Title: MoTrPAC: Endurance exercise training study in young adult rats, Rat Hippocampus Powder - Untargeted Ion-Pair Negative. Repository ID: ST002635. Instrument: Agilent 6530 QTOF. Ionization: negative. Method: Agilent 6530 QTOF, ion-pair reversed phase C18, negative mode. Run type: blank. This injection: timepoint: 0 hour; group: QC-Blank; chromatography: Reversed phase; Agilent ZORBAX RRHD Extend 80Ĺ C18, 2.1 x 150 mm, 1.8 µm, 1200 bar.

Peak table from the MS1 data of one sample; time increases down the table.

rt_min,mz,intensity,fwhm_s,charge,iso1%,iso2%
13.74,904.048,1.1e3,7,-,-,-
13.74,928.083,9.2e2,11,-,-,-
13.74,946.076,8.9e2,8,-,-,-
13.76,659.021,1.9e3,17,-,-,-
13.76,817.047,1.9e3,19,-,-,-
13.76,856.057,1.8e3,33,-,-,-
13.76,698.045,1.8e3,6,-,-,-
13.76,792.053,1.7e3,23,-,-,-
13.76,601.017,1.7e3,12,-,-,-
13.76,889.058,1.7e3,8,-,-,-
13.76,676.037,1.7e3,13,-,-,-
13.76,716.039,1.6e3,39,-,-,-
13.76,652.026,1.5e3,4,-,-,-
13.76,860.061,1.5e3,17,-,-,-
13.76,892.071,1.5e3,14,-,-,-
13.76,828.046,1.4e3,14,-,-,-
13.76,893.075,1.3e3,12,-,-,-
13.76,871.050,1.3e3,10,-,-,-
13.76,648.022,1.1e3,16,-,-,-
13.76,563.012,9.8e2,7,-,-,-
13.76,500.997,9.4e2,8,-,-,-
13.76,929.046,9.4e2,20,-,-,-
13.77,567.389,2.0e3,5,-,-,-
13.77,786.047,1.8e3,5,-,-,-
13.77,863.049,1.8e3,15,-,-,-
13.77,730.049,1.8e3,19,-,-,-
13.77,736.040,1.7e3,11,-,-,-
13.77,820.059,1.7e3,27,-,-,-
13.77,855.066,1.7e3,8,-,-,-
13.77,778.053,1.6e3,21,-,-,-
13.77,907.051,1.2e3,20,-,-,-
13.77,906.070,1.1e3,26,-,-,-
13.77,445.303,1.1e3,4,-,-,-
13.77,1171.046,7.9e2,9,-,-,-
13.79,894.056,1.4e3,11,-,-,-
13.79,886.060,1.4e3,9,-,-,-
13.79,474.980,1.4e3,35,-,-,-
13.79,666.027,1.3e3,17,-,-,-
13.79,323.187,1.3e3,5,-,-,-
13.79,912.081,1.3e3,14,-,-,-
